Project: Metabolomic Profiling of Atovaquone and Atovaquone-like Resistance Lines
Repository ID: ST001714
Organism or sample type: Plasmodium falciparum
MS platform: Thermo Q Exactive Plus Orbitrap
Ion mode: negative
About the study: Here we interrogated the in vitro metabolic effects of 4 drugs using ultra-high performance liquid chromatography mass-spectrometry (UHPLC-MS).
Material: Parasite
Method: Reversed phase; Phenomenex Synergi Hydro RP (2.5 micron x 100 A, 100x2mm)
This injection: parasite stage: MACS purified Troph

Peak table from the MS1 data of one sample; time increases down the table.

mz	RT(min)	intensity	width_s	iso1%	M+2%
787.989	1.13	1.2e5	9	41	-
579.064	1.13	1.1e5	9	-	-
696.932	1.13	1.1e5	7	-	-
155.032	1.13	1.1e5	8	-	-
778.934	1.13	1.1e5	7	21	25
764.959	1.13	1.1e5	9	-	-
213.086	1.13	1.0e5	7	-	-
497.060	1.13	1.0e5	12	35	-
470.987	1.13	9.8e4	7	-	-
352.945	1.13	9.8e4	5	-	-
571.088	1.13	9.2e4	6	-	-
680.958	1.14	5.2e5	9	23	26
251.051	1.14	3.5e5	13	11	-
254.968	1.14	2.7e5	7	-	-
388.985	1.14	1.5e5	12	-	-
455.014	1.14	1.4e5	10	-	-
127.997	1.14	1.0e5	8	-	-
209.004	1.15	2.4e5	9	-	-
610.049	1.15	1.1e5	4	-	-
431.031	1.15	1.1e5	10	-	-
250.166	1.16	5.3e5	5	16	-
348.065	1.16	5.1e5	3	9	-
255.107	1.16	4.3e5	5	9	-
266.062	1.16	4.2e5	4	14	-
430.068	1.16	3.1e5	3	-	-
318.068	1.16	2.2e5	5	11	-
512.071	1.16	2.0e5	3	-	-
337.111	1.16	1.9e5	4	-	-
446.042	1.16	1.7e5	3	-	-
528.045	1.16	1.5e5	3	-	-
419.114	1.16	1.5e5	4	-	-
364.040	1.16	1.5e5	3	-	-
141.047	1.16	1.5e5	8	-	-
400.071	1.16	1.3e5	4	-	-
692.052	1.16	1.2e5	2	-	-
200.033	1.16	1.2e5	3	-	-
594.075	1.16	1.2e5	3	-	-
131.083	1.16	1.1e5	8	-	-
676.078	1.16	9.9e4	3	-	-
102.056	1.17	5.5e5	5	4	-
336.187	1.17	2.2e5	3	-	-
217.003	1.18	1.5e5	6	-	-
295.052	1.20	4.1e5	3	-	-
268.041	1.20	3.7e5	3	-	-
377.056	1.20	2.6e5	2	-	-
350.045	1.20	2.2e5	3	-	-
238.031	1.20	1.9e5	3	-	-
663.081	1.20	1.8e5	2	-	-
647.107	1.20	1.7e5	3	-	-
320.034	1.20	1.7e5	3	-	-
473.074	1.20	1.5e5	2	-	-
432.048	1.20	1.3e5	3	-	-
407.045	1.20	1.3e5	3	-	-
334.050	1.20	1.2e5	2	-	-
729.111	1.20	1.2e5	2	-	-
745.084	1.20	1.1e5	2	-	-
459.059	1.20	1.1e5	2	-	-
402.037	1.20	1.1e5	3	-	-
489.048	1.20	1.0e5	2	-	-
555.078	1.20	1.0e5	2	-	-
366.019	1.20	9.4e4	2	-	-
417.072	1.21	5.2e5	3	12	12
565.104	1.21	3.7e5	3	-	-
391.071	1.21	3.6e5	3	-	-
499.075	1.21	3.4e5	2	-	-
581.078	1.21	2.4e5	3	-	-
252.046	1.21	2.1e5	2	-	-
243.038	1.21	1.8e5	3	-	-
368.229	1.21	1.6e5	2	-	-
282.057	1.21	1.2e5	2	-	-
258.070	1.21	1.0e5	2	-	-
257.076	1.21	9.7e4	3	-	-
391.127	1.22	7.4e5	3	-	-
579.175	1.22	5.2e5	3	-	-
121.029	1.22	4.8e5	8	-	-
321.080	1.22	4.7e5	3	-	-
263.075	1.22	4.1e5	2	-	-
237.054	1.22	3.8e5	2	-	-
272.086	1.22	3.7e5	2	-	-
487.145	1.22	3.4e5	2	-	-
193.065	1.22	3.3e5	6	-	-
334.105	1.22	3.3e5	2	-	-
313.113	1.22	3.0e5	2	-	-
661.178	1.22	3.0e5	2	-	-
299.097	1.22	2.5e5	2	-	-
212.054	1.22	1.9e5	3	-	-
421.116	1.22	1.8e5	3	-	-
569.149	1.22	1.8e5	2	-	-
339.070	1.22	1.6e5	2	-	-
256.091	1.22	1.5e5	2	-	-
446.119	1.22	1.5e5	2	-	-
242.076	1.22	1.4e5	2	-	-
95.025	1.22	1.2e5	3	-	-
228.099	1.22	1.2e5	4	-	-
217.119	1.22	1.0e5	4	-	-
305.079	1.22	1.0e5	4	-	-
256.104	1.23	7.4e5	2	-	-
284.099	1.23	6.2e5	2	-	-
175.072	1.23	5.0e5	4	-	-
127.051	1.23	4.9e5	5	-	-
298.114	1.23	4.5e5	5	-	-
311.110	1.23	3.9e5	3	-	-
185.093	1.23	3.9e5	5	-	-
348.121	1.23	3.6e5	2	-	-
378.131	1.23	3.6e5	3	-	-
114.020	1.23	3.0e5	3	-	-
128.035	1.23	3.0e5	6	-	-
268.104	1.23	2.8e5	3	-	-
181.095	1.23	2.7e5	7	-	-
665.223	1.23	2.3e5	2	-	-
336.141	1.23	2.1e5	2	-	-
205.083	1.23	1.8e5	4	-	-
316.117	1.23	1.8e5	6	-	-
214.049	1.23	1.7e5	5	-	-
101.024	1.23	1.6e5	3	-	-
146.059	1.23	1.5e5	3	-	-
254.088	1.23	1.5e5	3	-	-
595.149	1.23	1.3e5	3	-	-
184.079	1.23	1.2e5	10	-	-
310.114	1.23	1.2e5	6	-	-
513.145	1.23	6.4e5	4	23	-
237.127	1.23	5.6e5	5	-	-
757.253	1.23	4.0e5	3	38	-
89.024	1.23	3.6e5	2	-	-
367.172	1.23	3.4e5	5	-	-
501.174	1.23	2.2e5	5	-	-
357.151	1.23	1.7e5	2	-	-
291.131	1.23	1.4e5	3	-	-
773.227	1.23	1.2e5	2	-	-
507.186	1.23	9.6e4	7	-	-
93.971	1.23	9.6e4	3	-	-
215.104	1.24	4.6e5	7	-	-
119.054	1.24	1.2e5	6	-	-
236.572	1.25	2.0e5	7	-	-
368.149	1.25	1.1e5	5	-	-
494.194	1.25	1.0e5	7	-	-
237.610	1.25	1.0e5	6	-	-
116.928	1.26	5.9e5	5	-	-
312.130	1.26	4.7e5	8	-	-
180.060	1.26	4.0e5	12	-	-
101.024	1.26	3.3e5	2	-	-
181.041	1.26	1.5e5	2	-	-
181.101	1.26	1.2e5	6	-	-
417.952	1.26	1.1e5	4	-	-
237.613	1.26	1.1e5	7	-	-
113.024	1.27	4.2e5	5	-	-
397.182	1.27	2.0e5	6	-	-
657.269	1.28	7.1e5	6	29	-
119.035	1.29	5.2e5	9	-	-
143.035	1.29	3.4e5	7	-	-
130.087	1.29	1.3e5	20	-	-
240.084	1.29	1.0e5	7	-	-
237.144	1.29	1.0e5	8	-	-
161.045	1.30	6.1e5	11	8	-
361.135	1.30	4.6e5	8	-	-
237.130	1.30	3.2e5	5	14	-
379.113	1.30	2.4e5	3	-	-
237.123	1.30	2.0e5	8	-	-
240.098	1.30	1.7e5	10	-	-
269.124	1.30	1.5e5	11	-	-
419.017	1.30	1.2e5	6	-	-
89.024	1.31	4.9e5	12	-	-
237.025	1.31	2.3e5	6	-	-
131.035	1.31	1.5e5	9	-	-
359.120	1.31	1.3e5	8	-	-
419.064	1.31	1.2e5	6	-	-
419.245	1.31	1.0e5	7	-	-
101.024	1.32	3.4e5	7	-	-
237.155	1.32	1.7e5	3	-	-
122.976	1.32	9.6e4	5	-	-
237.053	1.33	5.5e5	3	-	-
237.134	1.33	1.2e5	9	-	-
237.049	1.33	1.2e5	4	-	-
422.162	1.33	1.2e5	10	-	-
93.971	1.33	1.0e5	8	-	-
419.323	1.33	9.4e4	7	-	-
312.141	1.33	9.3e4	5	-	-
181.047	1.34	3.2e5	6	-	-
237.046	1.34	2.3e5	5	-	-
237.158	1.34	1.8e5	7	-	-
337.017	1.34	1.4e5	12	-	-
181.041	1.34	1.4e5	5	-	-
164.039	1.34	1.3e5	7	-	-
321.080	1.34	9.8e4	14	-	-
181.116	1.34	9.7e4	9	-	-
226.145	1.35	2.3e5	3	-	-
600.220	1.35	2.1e5	5	-	-
422.154	1.35	1.9e5	7	-	-
286.081	1.35	1.3e5	9	-	-
223.082	1.36	3.9e5	2	-	-
364.138	1.37	2.9e5	8	-	-
149.045	1.37	2.1e5	16	-	-
294.119	1.37	2.1e5	9	-	-
328.128	1.37	1.9e5	9	-	-
96.970	1.37	1.5e5	5	-	-
561.177	1.38	6.5e5	8	15	-
422.143	1.38	3.8e5	8	17	-
505.157	1.38	3.3e5	7	-	-
181.096	1.38	2.1e5	7	-	-
117.929	1.38	1.9e5	7	-	-
450.168	1.38	1.1e5	7	-	-
237.028	1.38	1.0e5	6	-	-
799.275	1.38	9.9e4	6	-	-
169.046	1.39	2.0e5	11	-	-
785.302	1.39	1.1e5	6	-	-
297.122	1.40	3.7e5	7	-	-
141.015	1.40	3.1e5	5	-	-
237.056	1.40	2.4e5	3	-	-
603.224	1.40	2.0e5	7	29	-
143.035	1.40	1.7e5	5	-	-
142.016	1.40	1.3e5	9	-	-
270.111	1.40	1.0e5	13	-	-
493.207	1.40	9.9e4	5	-	-
400.092	1.42	3.6e5	12	-	-
387.144	1.42	2.2e5	6	-	-
370.140	1.42	9.9e4	9	-	-
404.094	1.42	9.5e4	10	-	-
272.090	1.43	6.2e5	10	10	-
425.146	1.43	4.8e5	8	14	-
371.137	1.43	3.6e5	8	15	-
196.059	1.43	2.0e5	8	8	17
464.097	1.43	1.6e5	8	-	-
271.103	1.43	1.2e5	7	-	-
506.144	1.43	1.2e5	7	-	-
131.046	1.44	3.7e5	10	-	-
228.064	1.44	2.0e5	11	-	-
399.198	1.44	2.0e5	6	18	-
101.024	1.44	1.7e5	12	-	-
257.088	1.44	1.5e5	6	-	-
217.119	1.46	6.6e5	6	11	-
244.130	1.46	1.5e5	6	-	-
281.105	1.46	1.5e5	5	-	-
285.119	1.46	1.4e5	7	-	-
191.073	1.46	1.1e5	5	-	-
373.165	1.47	6.9e5	7	16	-
250.129	1.47	1.9e5	4	11	-
278.124	1.48	2.5e5	6	14	-
170.022	1.48	2.1e5	12	-	-
154.027	1.48	1.5e5	11	-	-
187.109	1.48	5.8e5	6	9	-
324.083	1.48	4.8e5	8	10	-
227.077	1.48	2.8e5	8	12	-
369.188	1.48	2.7e5	5	13	-
154.062	1.48	1.9e5	8	-	-
165.077	1.48	1.9e5	8	-	-
502.160	1.48	1.4e5	11	-	-
405.081	1.48	1.2e5	8	-	-
303.013	1.48	1.2e5	9	-	-
276.085	1.48	1.2e5	5	-	-
282.119	1.48	9.5e4	8	-	-
653.282	1.49	1.2e5	8	45	-
304.018	1.49	1.1e5	6	-	-
237.989	1.50	1.1e5	9	-	-
255.108	1.51	2.1e5	8	-	-
401.097	1.51	1.7e5	7	-	-
227.065	1.51	1.1e5	11	-	-
304.080	1.52	2.9e5	6	14	-
251.113	1.52	1.5e5	5	-	-
497.186	1.52	1.4e5	5	-	-
309.130	1.52	1.4e5	7	-	-
406.148	1.52	1.2e5	5	-	-
209.067	1.53	5.2e5	7	8	-
316.151	1.53	1.3e5	4	14	-
199.038	1.54	2.5e5	7	-	-
283.105	1.54	2.0e5	6	13	-
526.172	1.54	1.5e5	7	21	-
229.083	1.55	1.4e5	6	-	-
381.141	1.56	1.5e5	7	17	-
376.152	1.58	6.1e5	6	16	6
279.073	1.58	3.8e5	7	-	-
337.136	1.58	2.4e5	5	13	-
271.107	1.58	2.0e5	5	9	-
276.109	1.58	1.6e5	6	-	-
394.193	1.58	1.4e5	4	-	-
117.069	1.58	1.2e5	5	-	-
297.138	1.58	1.0e5	6	-	-
450.129	1.58	9.8e4	5	-	-
214.049	1.59	3.9e5	7	9	6
148.061	1.59	3.0e5	31	-	-
212.060	1.59	2.8e5	6	-	-
402.199	1.59	2.3e5	6	17	-
208.119	1.59	1.2e5	5	-	-
380.154	1.59	1.0e5	7	-	-
211.001	1.60	6.8e5	11	6	-
280.078	1.60	4.2e5	7	12	-
193.072	1.60	2.5e5	7	-	-
274.061	1.60	1.8e5	7	-	-
184.059	1.60	1.4e5	7	-	-
302.147	1.60	9.8e4	5	-	-
279.156	1.60	9.4e4	6	-	-
271.022	1.61	4.4e5	11	9	-
333.049	1.61	1.1e5	10	-	-
282.156	1.62	2.3e5	5	11	-
393.071	1.64	1.6e5	11	-	-
267.133	1.65	4.7e5	5	11	-
311.138	1.65	3.2e5	6	12	-
292.140	1.65	1.8e5	5	11	-
310.151	1.66	6.9e5	5	11	-
226.049	1.66	2.5e5	7	-	-
388.153	1.66	2.3e5	6	18	-
308.135	1.66	1.6e5	6	16	-
291.073	1.66	1.3e5	5	-	-
220.119	1.66	9.7e4	6	-	-
279.132	1.67	4.2e5	4	12	-
361.136	1.67	1.0e5	5	18	-
292.078	1.69	3.4e5	7	9	-
224.060	1.69	1.9e5	5	-	-
286.061	1.69	1.4e5	7	-	-
374.081	1.69	9.6e4	9	-	-
162.077	1.70	4.9e5	114	6	-
294.156	1.70	2.8e5	7	12	-
211.078	1.70	2.0e5	7	-	-
222.098	1.70	1.5e5	115	-	-
196.059	1.70	9.5e4	8	-	-
191.056	1.72	2.0e5	10	-	-
96.970	1.73	4.7e5	30	-	-
211.082	1.74	1.1e5	6	-	-
213.124	1.76	3.2e5	10	11	-
150.056	1.78	9.9e4	13	-	-
255.096	1.79	1.4e5	7	-	-
247.049	1.80	2.9e5	23	9	-
142.020	1.81	6.8e5	54	19	-
387.026	1.82	9.6e4	12	15	-
238.994	1.83	1.5e5	23	-	-
305.023	1.85	3.9e5	14	8	-
169.048	1.86	3.1e5	22	8	-
381.009	1.86	1.1e5	12	-	-
320.997	1.88	1.2e5	25	-	-
177.077	1.88	1.2e5	6	-	-
253.093	1.90	1.1e5	7	-	-
312.050	1.91	4.1e5	7	9	-
246.021	1.91	2.4e5	7	6	-
408.124	1.91	1.5e5	6	15	9
331.110	1.91	1.3e5	6	-	-
394.053	1.91	9.8e4	9	13	-
388.036	1.91	9.2e4	7	-	-
330.123	1.92	5.2e5	6	11	4
319.077	1.92	5.2e5	5	9	8
306.033	1.92	2.1e5	7	9	5
328.107	1.92	1.5e5	6	10	-
297.095	1.92	1.4e5	4	-	-
401.080	1.92	9.3e4	6	-	-
287.962	1.93	1.4e5	7	10	-
149.043	1.93	9.6e4	6	-	-
244.031	1.94	2.3e5	7	-	-
216.031	1.94	1.1e5	7	-	-
193.072	1.94	1.1e5	7	-	-
243.062	1.97	9.5e4	6	-	-
132.012	2.03	4.6e5	4	5	4
214.016	2.03	2.7e5	4	-	-
205.072	2.03	9.7e4	7	-	-
96.970	2.06	5.7e5	8	-	-
169.048	2.08	2.8e5	9	-	-
127.001	2.08	2.4e5	46	-	-
335.090	2.09	2.5e5	4	11	-
196.074	2.12	2.0e5	6	-	-
217.119	2.13	6.9e5	12	10	2
96.970	2.13	5.1e5	4	-	-
341.183	2.16	2.6e5	16	16	-
269.081	2.16	1.2e5	11	-	-
251.071	2.17	9.4e4	13	-	-
500.236	2.18	2.9e5	7	22	-
166.051	2.20	1.5e5	12	-	-
201.025	2.21	9.6e4	45	14	-
96.970	2.22	5.8e5	8	-	-
299.006	2.22	4.4e5	39	10	-
234.976	2.22	3.6e5	36	-	-
148.061	2.22	3.0e5	83	-	-
169.048	2.22	2.8e5	16	-	-
198.932	2.22	2.0e5	26	-	-
192.088	2.22	1.6e5	328	-	-
236.971	2.22	1.4e5	27	-	-
178.973	2.25	2.1e5	40	-	-
218.006	2.26	1.5e5	39	21	-
409.099	2.27	5.1e5	24	-	-
308.125	2.34	2.2e5	5	12	-
130.072	2.36	1.2e5	2	-	-
192.105	2.39	9.7e4	9	-	-
312.166	2.40	7.4e5	7	13	-
310.151	2.40	2.3e5	7	13	-
103.040	2.40	2.0e5	60	-	-
505.209	2.40	1.4e5	6	22	-
293.088	2.40	1.0e5	10	-	-
261.182	2.41	5.7e5	5	12	-
250.046	2.41	2.6e5	10	-	-
131.084	2.41	2.3e5	8	9	-
576.282	2.41	2.1e5	5	32	8
434.136	2.41	1.7e5	7	20	-
313.153	2.41	1.6e5	8	10	-
251.161	2.41	9.9e4	7	-	-
436.240	2.42	4.2e5	6	20	-
270.005	2.42	4.0e5	18	7	4
365.167	2.42	3.2e5	9	14	-
359.150	2.42	2.9e5	9	-	-
299.138	2.42	2.8e5	7	13	8
430.223	2.42	2.2e5	6	15	-
188.046	2.43	2.3e5	10	8	-
374.115	2.43	1.6e5	7	-	-
228.064	2.44	3.2e5	20	-	-
130.072	2.44	2.2e5	3	7	-
